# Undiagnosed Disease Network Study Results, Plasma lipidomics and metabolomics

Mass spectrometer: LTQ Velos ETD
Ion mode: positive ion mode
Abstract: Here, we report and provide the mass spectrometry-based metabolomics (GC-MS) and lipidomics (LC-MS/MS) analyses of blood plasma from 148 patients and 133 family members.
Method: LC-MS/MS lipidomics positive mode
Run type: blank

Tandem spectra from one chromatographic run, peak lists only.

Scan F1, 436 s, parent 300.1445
30-100%: 241.114,282.145,283.197
10-30%: 122.927,172.167,198.888,200.140,258.068,263.998,268.334

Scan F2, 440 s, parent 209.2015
30-100%: 148.989,166.974,182.204,191.171
10-30%: 135.095,139.049,153.164,163.190,177.215
0-10%: 123.115

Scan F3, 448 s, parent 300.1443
30-100%: 241.199,282.188,283.199
10-30%: 186.156,214.893,240.235,258.933,268.308
0-10%: 124.957,254.297

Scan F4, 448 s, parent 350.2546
30-100%: 171.120
10-30%: 115.094,143.089
0-10%: 117.073,133.104,135.084,144.121,218.157,350.253

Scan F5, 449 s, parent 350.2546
30-100%: 171.011,218.092
10-30%: 332.234
0-10%: 114.963,143.097,144.099,290.274,333.213

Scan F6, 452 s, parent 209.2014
30-100%: 149.032,167.051,182.156,191.014
10-30%: 100.070,139.125,152.958
0-10%: 147.044,177.158,192.046

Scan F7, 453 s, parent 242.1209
30-100%: 242.121
0-10%: 98.975,106.065,130.159,171.113,201.069,214.090

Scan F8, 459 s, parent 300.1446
30-100%: 282.234,283.189
10-30%: 199.146,240.293,254.110,268.271
0-10%: 213.122,213.811,227.857,269.241

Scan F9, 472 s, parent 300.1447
30-100%: 282.259,283.110
10-30%: 240.196,241.102,254.148,264.278,268.198
0-10%: 210.129,212.216,272.291

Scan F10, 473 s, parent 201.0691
30-100%: 159.052,159.907,183.110
10-30%: 114.026,123.029,127.010,142.075,173.098,184.222
0-10%: 87.061

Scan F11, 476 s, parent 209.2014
30-100%: 148.907,190.976
10-30%: 139.102,166.950,182.135
0-10%: 135.109,151.095,152.098,153.093,166.167

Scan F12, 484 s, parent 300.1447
30-100%: 241.134,282.080,283.095
10-30%: 178.020,240.037,242.206,258.157,268.244
0-10%: 214.947,256.941

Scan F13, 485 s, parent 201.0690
30-100%: 141.075,160.073,169.022,183.161
10-30%: 108.013,111.067,155.129,178.120
0-10%: 126.112,142.170

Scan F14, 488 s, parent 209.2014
30-100%: 148.910,166.823,191.123
10-30%: 100.121,137.106,139.138,163.063
0-10%: 135.161,151.036,181.235

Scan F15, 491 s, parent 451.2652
30-100%: 433.395
10-30%: 363.343,366.066,391.213,405.466,409.977,415.480,432.425,434.292,442.690

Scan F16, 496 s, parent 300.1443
30-100%: 282.202,283.264
10-30%: 240.251,241.080,254.135,258.172,268.269
0-10%: 145.047,183.032,257.160

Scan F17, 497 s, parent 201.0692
30-100%: 141.166,141.915,159.977,183.851
10-30%: 123.012,128.839,152.107,168.948
0-10%: 128.012,155.073

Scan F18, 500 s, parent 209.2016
30-100%: 149.042,191.059
10-30%: 139.078,152.963,167.066
0-10%: 121.109,135.168,150.126,176.982,181.039

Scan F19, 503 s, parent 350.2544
30-100%: 171.054,218.111
10-30%: 332.292
0-10%: 115.069,143.081,144.024,216.979,333.235

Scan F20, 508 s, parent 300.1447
30-100%: 282.223,283.266
10-30%: 215.057,265.173,272.302
0-10%: 123.118,172.105,224.105,268.264,273.304

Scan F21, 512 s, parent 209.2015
30-100%: 139.051,149.054,167.011,182.100,191.011
0-10%: 121.102,150.197,151.122,164.070,191.916

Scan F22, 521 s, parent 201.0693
30-100%: 88.060,142.038
10-30%: 172.077,173.182
0-10%: 131.116,145.141,157.099,169.083,183.202,184.227

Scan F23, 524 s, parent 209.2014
30-100%: 139.039,149.021,167.029,191.125
10-30%: 149.999,152.960,165.996
0-10%: 100.093,111.068,135.150

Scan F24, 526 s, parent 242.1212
30-100%: 242.121
0-10%: 98.975,106.065,171.112

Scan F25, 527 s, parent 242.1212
30-100%: 182.069,224.074,225.145
10-30%: 172.189,183.088,188.091,199.170
0-10%: 111.101,166.969,219.196

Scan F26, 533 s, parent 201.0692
30-100%: 88.090,159.939,183.165
10-30%: 114.055,159.115
0-10%: 118.940,140.174,141.168,142.047,156.985

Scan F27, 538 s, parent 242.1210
30-100%: 242.121
0-10%: 98.975,106.065

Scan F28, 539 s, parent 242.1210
30-100%: 224.223
10-30%: 141.188,143.108,155.125,182.215,184.158,196.217,199.174,200.198
0-10%: 179.043

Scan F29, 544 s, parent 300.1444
30-100%: 282.230,283.185
10-30%: 207.952,240.161,241.052,254.116,272.339
0-10%: 90.006,100.115,264.101

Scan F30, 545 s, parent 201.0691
30-100%: 88.117,115.058,141.045,141.980,159.970
10-30%: 89.036,126.970,158.990,183.197,184.198

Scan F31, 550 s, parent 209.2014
30-100%: 148.955,167.042,191.105
10-30%: 120.990,139.045
0-10%: 100.012,108.993,166.162,177.088,181.113

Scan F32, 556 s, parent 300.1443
30-100%: 282.189,283.247
0-10%: 178.217,199.788,211.186,241.148,242.221,254.189,265.213,272.246

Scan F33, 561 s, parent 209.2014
30-100%: 149.015,166.980,191.103
10-30%: 139.099,182.113
0-10%: 151.083,152.148,153.162,177.197,192.218

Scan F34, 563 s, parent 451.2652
30-100%: 391.225,410.156,433.317
10-30%: 345.106,363.399,365.900,393.217,415.398,423.412,432.377

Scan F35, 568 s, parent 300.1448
30-100%: 282.242,283.131
10-30%: 152.963,168.049,240.161,240.940,258.193,268.146,272.317
0-10%: 271.266

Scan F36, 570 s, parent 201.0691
30-100%: 88.118,141.985,159.121,160.020,183.180
10-30%: 100.985,129.004,157.993
0-10%: 81.019,140.874

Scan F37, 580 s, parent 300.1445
30-100%: 282.229,283.189
10-30%: 99.115,113.936,240.262
0-10%: 117.000,226.076,254.231,268.216,272.292

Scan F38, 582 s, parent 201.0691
30-100%: 141.039,159.887
10-30%: 101.102,114.113,140.096,142.086,155.125,169.060,173.010,183.180

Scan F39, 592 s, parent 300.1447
30-100%: 282.126,283.156
10-30%: 240.214,272.221
0-10%: 121.972,179.092,184.177,224.119,241.191,268.985

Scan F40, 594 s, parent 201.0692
30-100%: 160.031
10-30%: 100.059,128.145,131.945,140.988,142.063,159.116,183.192
0-10%: 117.120,183.852

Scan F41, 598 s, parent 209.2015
30-100%: 149.062,167.057,190.987
10-30%: 182.218
0-10%: 100.043,139.078,151.126,153.017,177.093,192.055

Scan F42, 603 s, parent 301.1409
30-100%: 240.270,240.936,283.113,284.250
10-30%: 112.014,187.086,191.109,227.059,255.213,282.113

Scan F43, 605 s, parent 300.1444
30-100%: 282.334,283.219
10-30%: 114.062,121.104,212.158,226.244,237.286,241.135,264.249,265.944

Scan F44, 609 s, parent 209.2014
30-100%: 149.001,190.999
10-30%: 139.125,177.051,182.221
0-10%: 124.070,149.960,150.899,163.187,181.110

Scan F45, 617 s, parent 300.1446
30-100%: 241.288,282.275,283.199
10-30%: 264.303,268.096
0-10%: 170.140,192.095,239.256,240.054,255.223

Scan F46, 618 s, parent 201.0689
30-100%: 88.076,141.008,160.065,183.160
10-30%: 113.986,123.959,145.100,157.972,173.204,184.171

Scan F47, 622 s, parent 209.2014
30-100%: 148.996,166.995,182.204,191.157
10-30%: 121.053,151.006,153.117,192.244
0-10%: 135.082,163.127

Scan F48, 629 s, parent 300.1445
30-100%: 282.133,283.212
10-30%: 239.888,241.031,265.271
0-10%: 214.858,222.109,241.984,258.769,268.111

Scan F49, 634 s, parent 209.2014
30-100%: 148.944,166.877,191.016
10-30%: 100.031,182.215
0-10%: 83.097,113.130,133.170,139.138,177.071

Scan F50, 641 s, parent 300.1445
30-100%: 282.198,283.158
10-30%: 214.835,241.033
0-10%: 94.040,168.050,172.094,182.996,196.981,272.277

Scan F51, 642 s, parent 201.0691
30-100%: 88.115,159.970,183.114
10-30%: 141.123,141.988,177.975,184.025
0-10%: 101.994,169.008,173.170

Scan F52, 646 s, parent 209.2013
30-100%: 149.010,190.942
10-30%: 138.976,166.907
0-10%: 93.034,123.063,135.158,151.100,163.199,177.110

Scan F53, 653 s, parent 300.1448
30-100%: 282.184,283.221
10-30%: 240.074,258.977
0-10%: 168.079,229.287,240.975,258.075,263.828,268.132

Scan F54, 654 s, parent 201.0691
30-100%: 142.073,159.992,173.112,183.139
10-30%: 73.021,114.065,140.970,165.145,182.031,184.122

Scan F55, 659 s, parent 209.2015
30-100%: 149.053,167.047,191.189
10-30%: 163.085,182.197
0-10%: 109.020,121.102,150.134,151.146,181.147

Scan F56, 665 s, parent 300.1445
30-100%: 282.202,283.195
10-30%: 214.788,240.094,240.905,256.054,264.097,272.052
0-10%: 123.055,265.154

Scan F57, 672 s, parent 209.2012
30-100%: 149.022,182.234,191.021
10-30%: 139.164,151.968,153.019,166.968,177.100
0-10%: 100.066,166.180

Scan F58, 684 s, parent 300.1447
30-100%: 282.138,283.136
10-30%: 214.952,240.146,241.013,268.109
0-10%: 123.942,238.023,265.120,272.241

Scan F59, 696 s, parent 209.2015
30-100%: 148.929,167.037,182.228,191.124
10-30%: 139.057
0-10%: 99.056,108.086,151.988,153.033,167.962

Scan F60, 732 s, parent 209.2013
30-100%: 148.947,166.998,191.039
10-30%: 139.164
0-10%: 109.054,110.080,151.153,163.164,177.078,192.005

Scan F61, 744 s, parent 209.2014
30-100%: 149.014,167.113,182.156,191.046
10-30%: 100.127,139.039,151.138,166.013
0-10%: 110.015,163.136

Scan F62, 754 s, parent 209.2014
30-100%: 149.061,167.008,182.158,191.001
10-30%: 139.154,177.070,192.040
0-10%: 100.036,153.187,181.181

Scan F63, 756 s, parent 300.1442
30-100%: 282.109,283.171
10-30%: 240.072,240.889,254.287,265.218
0-10%: 214.943,230.244,247.145,268.156

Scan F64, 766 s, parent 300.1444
30-100%: 282.246,283.250
10-30%: 113.928,200.164,240.271,241.140
0-10%: 202.171,232.099,239.276,256.276

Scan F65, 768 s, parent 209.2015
30-100%: 148.950,166.997,191.038
10-30%: 151.008,182.210
0-10%: 100.104,139.120,153.033,166.199,173.088

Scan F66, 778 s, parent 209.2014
30-100%: 148.991,167.149,191.095
10-30%: 121.053,139.079,149.907,151.129,173.104,181.165,192.166

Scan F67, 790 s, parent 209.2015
30-100%: 149.040,166.888,191.023
10-30%: 139.081,182.187
0-10%: 100.008,111.120,135.069,151.108,192.023

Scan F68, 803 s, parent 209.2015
30-100%: 148.927,167.017,182.188,191.073
10-30%: 120.968,139.067,152.080,153.075
0-10%: 110.092,192.207

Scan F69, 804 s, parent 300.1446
30-100%: 282.161,283.075
10-30%: 215.093,240.961,242.167,254.200
0-10%: 182.069,212.256,243.972,283.820

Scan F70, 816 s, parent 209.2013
30-100%: 148.977,166.909,191.109
10-30%: 153.203
0-10%: 109.036,113.085,124.088,137.035,150.001,181.015

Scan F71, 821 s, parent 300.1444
30-100%: 282.149,283.168
10-30%: 141.046,215.113,240.194,241.057,242.091,258.006,268.160
0-10%: 272.262

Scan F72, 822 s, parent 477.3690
30-100%: 459.279,460.293
10-30%: 329.053,403.171,417.018,418.268,419.086,441.369,442.342,468.870

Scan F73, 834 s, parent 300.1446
30-100%: 282.144,283.098
10-30%: 96.981,213.060,225.891,240.253,241.023
0-10%: 126.161,214.958,257.747

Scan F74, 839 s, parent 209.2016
30-100%: 148.993,191.154
10-30%: 139.115,167.066
0-10%: 100.064,135.082,151.009,153.152,166.200,190.057

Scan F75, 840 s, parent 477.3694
30-100%: 403.190,459.304,460.231
10-30%: 383.239,417.214,419.193,420.338,441.413,468.297,469.311

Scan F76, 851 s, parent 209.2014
30-100%: 148.946,167.062,191.084
10-30%: 135.112,139.110,182.222,192.163
0-10%: 100.098,113.049,151.104

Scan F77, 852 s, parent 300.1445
30-100%: 282.271,283.180
10-30%: 106.081,106.933,114.045,240.245,272.277
0-10%: 242.948,268.247,279.345

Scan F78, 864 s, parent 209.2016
30-100%: 149.063,191.045
10-30%: 139.148,167.092,181.198,182.134
0-10%: 150.980,152.152,163.023,192.186

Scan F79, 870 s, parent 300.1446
30-100%: 282.228,283.193
10-30%: 214.975,241.084,242.188,265.183
0-10%: 240.108,254.157,264.260,272.269

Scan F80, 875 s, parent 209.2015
30-100%: 148.975,167.023,190.986
10-30%: 139.051,192.219
0-10%: 100.107,107.085,109.087,123.010,135.104

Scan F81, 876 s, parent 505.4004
30-100%: 487.343,496.729,497.382
10-30%: 445.193,488.379
0-10%: 420.060,421.075,431.058,447.285,461.167

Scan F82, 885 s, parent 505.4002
30-100%: 487.300,496.714,497.340
10-30%: 488.300
0-10%: 210.844,285.058,431.045,445.076,461.542,477.345

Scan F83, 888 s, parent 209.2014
30-100%: 149.022,166.959,190.982
10-30%: 100.032,153.044
0-10%: 121.144,124.017,134.973,165.978,191.949

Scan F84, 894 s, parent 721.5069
30-100%: 636.201,637.117,661.169,663.717,703.529,704.323
10-30%: 373.101,646.234,647.424,677.047

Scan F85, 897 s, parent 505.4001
30-100%: 487.435,496.964
10-30%: 488.425
0-10%: 370.737,415.216,417.320,431.173,445.259,447.289,486.489

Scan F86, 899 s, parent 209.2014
30-100%: 148.967,167.061,182.188,190.985
10-30%: 135.106,138.987
0-10%: 112.983,153.080,163.194,181.107

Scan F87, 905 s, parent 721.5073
30-100%: 184.075,186.037,277.891,366.029,422.112,435.263,464.975,497.527,588.486,708.997

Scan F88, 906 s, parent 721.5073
30-100%: 636.153,637.079,661.224,663.420,702.778,703.506,704.586
10-30%: 597.454,623.465,659.238

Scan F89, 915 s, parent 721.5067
30-100%: 144.893,226.990,305.215,306.130,311.137,316.955,371.162,653.836,669.762,711.948

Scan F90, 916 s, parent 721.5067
30-100%: 591.574,597.428,606.463,636.093,636.971,660.980,663.472,702.596,703.632,704.420

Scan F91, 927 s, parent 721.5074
30-100%: 606.543,661.108,663.628,703.519,704.429
10-30%: 636.207,637.107,658.325,661.782,662.461

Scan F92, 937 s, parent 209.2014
30-100%: 148.977,191.044
10-30%: 100.117,135.077,139.009,167.022
0-10%: 95.061,99.018,163.195,164.934

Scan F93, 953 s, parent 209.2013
30-100%: 148.931,166.793,191.012
10-30%: 139.076,182.161
0-10%: 82.110,151.102,152.046,153.096,181.053

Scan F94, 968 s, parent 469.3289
30-100%: 329.117,409.065,410.135,411.217,451.432,452.286,461.058
10-30%: 381.377,395.434,427.135

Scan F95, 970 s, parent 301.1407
30-100%: 240.217,240.971,255.257,259.947,283.168,284.106
10-30%: 228.885,245.012,258.992,282.261

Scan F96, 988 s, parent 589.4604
30-100%: 529.267,531.354,571.459
10-30%: 501.384,504.128,526.811,554.208,570.839,572.479,580.859

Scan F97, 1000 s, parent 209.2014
30-100%: 149.036,166.994,190.964
10-30%: 100.114,139.014,153.055
0-10%: 83.119,162.989,166.160,181.186

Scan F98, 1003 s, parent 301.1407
30-100%: 240.162,240.900,255.270,258.968,259.989,283.217,284.193
10-30%: 243.139,269.155,282.257

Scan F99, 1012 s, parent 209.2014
30-100%: 148.936,166.999,182.156,191.033
10-30%: 100.057,139.100
0-10%: 113.054,163.147,165.921,177.222

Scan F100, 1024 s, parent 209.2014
30-100%: 148.967,166.944,191.084
10-30%: 139.056,190.182
0-10%: 100.124,152.181,153.009,167.888,176.906

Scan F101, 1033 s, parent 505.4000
30-100%: 487.401,496.747,497.386
10-30%: 345.279,431.334,447.253,488.305
0-10%: 375.355,421.034,461.800

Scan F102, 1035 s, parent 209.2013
30-100%: 148.927,167.013,182.193,191.105
10-30%: 100.128,137.050,139.129,149.972,153.150,181.080

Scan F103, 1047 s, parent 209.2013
30-100%: 148.955,167.068,182.186,190.993
10-30%: 139.075,153.078
0-10%: 107.101,121.117,124.049,177.224

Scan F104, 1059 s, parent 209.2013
30-100%: 149.004,167.042,182.013,191.006
10-30%: 139.137,153.106,177.109
0-10%: 113.118,151.082,190.089

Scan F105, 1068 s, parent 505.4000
30-100%: 487.433,496.777
10-30%: 431.269,488.352,497.432
0-10%: 407.417,445.296,447.197,461.395,469.368

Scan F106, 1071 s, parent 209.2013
30-100%: 139.090,148.983,166.860,182.218,190.983
10-30%: 100.094,168.029
0-10%: 121.062,152.093,163.021

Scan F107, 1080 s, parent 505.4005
30-100%: 487.342,496.699,497.328
10-30%: 445.161,488.477
0-10%: 283.044,357.028,417.209,431.200,447.140

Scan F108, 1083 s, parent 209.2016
30-100%: 149.001,167.066,182.146,191.133
10-30%: 139.124
0-10%: 121.156,123.013,137.100,137.868,153.086

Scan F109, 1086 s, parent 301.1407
30-100%: 171.043,240.095,240.977,242.044,283.155,284.184
10-30%: 196.947,255.225,259.070,273.254

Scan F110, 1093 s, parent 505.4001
30-100%: 487.258,496.842
10-30%: 445.169,488.329
0-10%: 136.882,285.127,345.298,357.246,447.304,469.265

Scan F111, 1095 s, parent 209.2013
30-100%: 148.890,191.117
10-30%: 138.980,166.096,166.947,182.237
0-10%: 151.192,152.174,163.104,177.184

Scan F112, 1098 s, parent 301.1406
30-100%: 240.216,241.042,283.019
10-30%: 159.013,171.037,255.095,259.198,269.193,284.259
0-10%: 245.002

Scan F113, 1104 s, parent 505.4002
30-100%: 487.338,496.697
10-30%: 281.098,283.072,417.098,431.166,447.084,497.435
0-10%: 445.168,488.230

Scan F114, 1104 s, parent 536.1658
30-100%: 149.045,281.051,299.062,415.037
10-30%: 147.066,221.085,326.966,341.018,344.977
0-10%: 223.064

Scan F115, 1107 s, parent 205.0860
30-100%: 205.087
10-30%: 104.070,149.133,159.117,178.960
0-10%: 98.898,108.082,138.888,145.016,146.004

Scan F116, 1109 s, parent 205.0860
30-100%: 148.990
10-30%: 145.070,163.087,163.903
0-10%: 135.062,161.145,172.999,175.195,177.096,187.194

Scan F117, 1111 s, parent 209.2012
30-100%: 149.035,167.016,182.179,191.129
10-30%: 100.071,139.045,167.976
0-10%: 98.080,166.213,192.016

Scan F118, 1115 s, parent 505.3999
30-100%: 487.350,496.997
10-30%: 283.185,447.245
0-10%: 296.996,357.180,445.160,463.845,469.360,488.366
